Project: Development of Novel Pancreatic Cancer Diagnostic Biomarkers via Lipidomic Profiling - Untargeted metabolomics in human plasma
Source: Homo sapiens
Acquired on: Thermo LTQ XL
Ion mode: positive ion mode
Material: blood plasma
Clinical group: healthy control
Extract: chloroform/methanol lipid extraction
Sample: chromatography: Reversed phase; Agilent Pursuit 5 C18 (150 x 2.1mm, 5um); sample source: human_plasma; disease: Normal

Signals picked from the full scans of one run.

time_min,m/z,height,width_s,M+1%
5.53,281.171,7.4e5,50,-
5.55,301.140,3.3e6,52,-
5.56,400.340,8.7e5,18,-
5.56,157.083,4.1e5,16,-
5.59,429.371,2.5e6,5,29
5.59,469.363,5.7e5,2,-
5.65,340.356,1.1e6,4,-
5.68,366.371,1.0e6,4,-
5.72,195.035,4.8e5,33,-
5.73,242.283,5.2e6,16,18
5.73,675.541,1.2e6,5,41
5.73,209.051,4.9e5,55,-
5.82,701.556,1.4e6,5,41
5.86,442.352,2.4e6,5,26
5.90,258.278,2.2e7,22,18
5.93,302.143,5.4e5,13,-
5.93,149.023,5.2e5,15,-
5.94,536.429,4.8e5,10,-
5.97,429.371,4.6e5,4,-
5.99,426.356,9.6e5,16,-
6.00,689.556,4.2e5,3,-
6.02,195.035,4.1e5,24,-
6.11,780.552,8.7e5,8,50
6.19,104.114,2.5e5,32,-
6.21,281.171,3.2e5,5,-
6.21,149.023,2.5e5,4,-
6.22,143.045,2.6e5,13,-
6.24,685.433,2.5e5,5,-
6.26,663.451,9.4e5,6,42
6.29,703.572,2.0e6,5,44
6.38,806.565,5.7e5,7,47
6.43,732.551,2.5e5,4,-
6.49,379.352,3.5e6,8,23
6.49,782.567,6.9e5,7,46
6.60,759.570,4.7e5,9,25
6.62,758.566,1.0e6,9,-
6.71,195.035,3.1e5,14,-
6.72,157.083,2.4e5,4,-
6.72,259.189,6.7e5,8,-
6.72,185.092,4.8e5,15,-
6.72,143.045,3.2e5,15,-
6.72,280.161,2.8e5,6,-
6.72,272.293,2.8e5,12,-
6.72,135.101,2.2e5,8,-
6.78,429.370,6.0e5,11,-
6.78,808.581,3.0e5,5,-
6.88,784.581,1.5e6,5,51
6.89,452.480,3.2e5,4,-
6.92,810.597,3.9e5,2,-
6.93,369.349,5.4e5,3,-
6.94,742.571,5.2e5,4,-
6.96,768.587,1.3e6,5,49
6.96,301.139,4.6e6,9,16
6.96,279.158,4.5e6,10,16
6.96,61.064,3.4e6,11,-
6.96,259.189,1.2e6,12,-
6.96,205.085,9.0e5,10,-
6.96,281.171,8.5e5,10,-
6.96,391.282,4.0e5,7,-
6.97,149.022,4.2e5,9,-
6.99,157.082,3.0e5,2,-
7.00,731.604,3.7e5,5,-
7.05,834.597,2.2e5,5,-
7.15,760.583,9.7e5,8,45
7.27,810.597,4.5e5,7,51
7.28,135.101,1.8e5,19,-
7.29,280.161,2.3e5,10,-
7.31,259.264,3.0e5,7,-
7.35,786.598,7.3e5,12,49
7.41,115.014,2.0e5,6,-
7.45,143.045,4.7e5,13,-
7.51,259.281,3.3e5,23,-
7.52,272.294,7.2e5,38,-
7.53,301.140,4.3e6,8,16
7.53,157.083,4.3e5,12,-
7.53,309.202,4.2e5,7,-
7.67,812.613,4.7e5,8,-
7.67,421.399,2.6e5,3,-
7.70,480.512,1.5e6,9,-
7.72,481.515,4.9e5,8,-
7.77,149.022,5.8e5,16,-
7.79,143.045,4.3e5,6,-
7.80,279.158,5.3e6,16,19
7.80,259.189,1.4e6,33,-
7.80,205.085,1.1e6,16,-
7.80,157.083,4.5e5,21,-
7.80,391.283,3.9e5,10,-
7.82,195.035,3.9e5,49,-
7.95,759.635,5.0e5,6,-
7.97,143.045,5.9e5,23,-
8.06,788.614,5.0e5,8,-
8.20,811.666,3.2e5,6,-
8.35,279.158,4.9e6,49,16
8.35,205.085,9.5e5,49,-
8.36,149.023,5.2e5,18,-
8.39,271.318,9.7e5,16,-
8.41,270.315,5.2e6,16,-
8.65,286.309,1.9e7,36,20
8.75,508.543,1.3e6,9,-
8.83,149.023,4.5e5,28,-
8.86,209.051,6.4e5,595,-
8.89,301.140,7.1e6,51,-
8.91,122.125,4.1e5,4,-
8.92,281.171,1.4e6,52,-
8.93,302.143,1.2e6,50,-
8.93,309.202,6.2e5,51,-
8.97,143.045,6.2e5,55,-
9.08,463.446,6.9e6,9,27
9.09,813.682,5.5e5,10,-
9.09,787.665,4.2e5,5,-
9.16,122.125,4.1e5,15,-
9.58,122.125,4.2e5,17,-
9.59,143.045,6.2e5,12,-
9.69,143.049,6.7e5,14,-
10.08,143.045,6.6e5,2,-
10.14,143.050,5.7e5,2,-
10.16,259.200,1.0e6,4,-
10.25,143.045,6.8e5,4,-
10.27,413.265,4.4e5,25,-
10.30,280.161,7.6e5,486,-
10.54,143.046,7.4e5,8,-
10.83,259.189,1.1e6,447,-
10.91,143.050,7.6e5,6,-
10.98,143.061,5.0e5,3,-
11.01,143.045,7.5e5,7,-
11.31,143.046,7.4e5,4,-
11.36,143.049,7.0e5,4,-
11.43,143.061,4.4e5,10,-
11.58,143.046,7.6e5,15,-
11.61,122.125,3.7e5,8,-
11.68,143.049,7.2e5,8,-
11.91,143.048,7.5e5,21,-
12.09,143.067,4.4e5,6,-
12.22,157.083,8.5e5,232,-
12.22,143.061,4.4e5,13,-
12.34,122.125,3.8e5,12,-
12.54,143.067,4.2e5,20,-
12.74,367.335,7.1e5,15,-
13.03,122.125,3.7e5,15,-
13.08,143.067,4.1e5,15,-
13.17,122.125,3.5e5,13,-
13.17,90.976,3.4e5,9,-
13.18,157.082,7.8e5,72,-
13.33,143.067,4.0e5,4,-
13.42,143.057,4.2e5,8,-
13.42,122.125,3.9e5,3,-
13.47,533.524,1.5e6,13,31
13.47,143.047,8.4e5,95,-
14.02,149.023,5.2e5,479,-
14.05,122.125,4.1e5,9,-
14.29,157.078,7.2e5,5,-
14.39,122.125,3.6e5,6,-
14.49,143.067,4.3e5,14,-
14.50,157.082,7.9e5,17,-
14.66,157.080,7.7e5,8,-
14.76,281.171,2.1e6,493,-
14.76,302.143,2.0e6,475,-
14.76,309.202,9.7e5,488,-
14.76,413.265,5.7e5,399,-
14.76,143.067,5.0e5,25,-
14.80,122.125,3.2e5,4,-
14.88,157.082,7.9e5,31,-
15.32,122.125,3.8e5,5,-
15.38,90.976,4.3e5,189,-
15.68,157.081,7.9e5,57,-
15.68,143.067,5.0e5,56,-
15.89,157.083,8.3e5,10,-
16.04,122.125,3.4e5,5,-
16.53,157.080,7.7e5,4,-
16.61,143.067,4.5e5,35,-
16.63,157.082,7.6e5,3,-
16.72,143.067,4.3e5,12,-
16.75,157.081,7.8e5,13,-
16.83,157.061,3.3e5,5,-
16.99,122.125,3.7e5,11,-
17.13,157.082,8.1e5,14,-
17.19,157.078,7.8e5,8,-
17.21,301.140,1.1e7,491,-
17.22,115.014,5.1e5,293,-
17.23,143.048,1.0e6,219,-
17.27,185.092,1.6e6,492,-
17.27,143.067,4.9e5,8,-
17.32,195.035,6.5e5,16,-
17.36,466.533,1.4e6,13,36
17.55,226.950,3.0e6,8,-
17.55,90.976,2.9e6,9,-
17.55,158.963,2.9e6,8,-
17.55,294.937,6.1e5,2,-
17.56,83.046,5.1e6,13,-
17.69,274.974,1.4e6,9,-
17.70,189.096,3.2e7,10,10
17.70,205.074,2.8e7,11,7
17.70,145.016,2.1e7,11,-
17.70,129.039,7.1e6,9,-
17.70,161.065,6.4e6,8,-
17.70,191.022,4.7e6,8,-
17.70,258.997,2.6e6,8,-
17.70,177.043,2.5e6,11,-
17.70,147.050,1.4e6,5,-
17.70,303.076,1.3e6,3,-
18.10,121.085,7.0e5,15,-
18.33,121.085,6.5e5,3,-
18.69,316.308,8.2e5,14,-
18.72,62.068,6.5e5,75,-
18.76,121.085,5.7e5,2,-
18.90,149.023,5.0e5,9,-
18.91,191.022,4.9e5,3,-
18.95,121.085,6.2e5,11,-
19.00,149.023,4.5e5,4,-
19.06,121.122,5.1e7,127,-
19.34,191.022,5.2e5,3,-
19.38,62.068,5.5e5,5,-
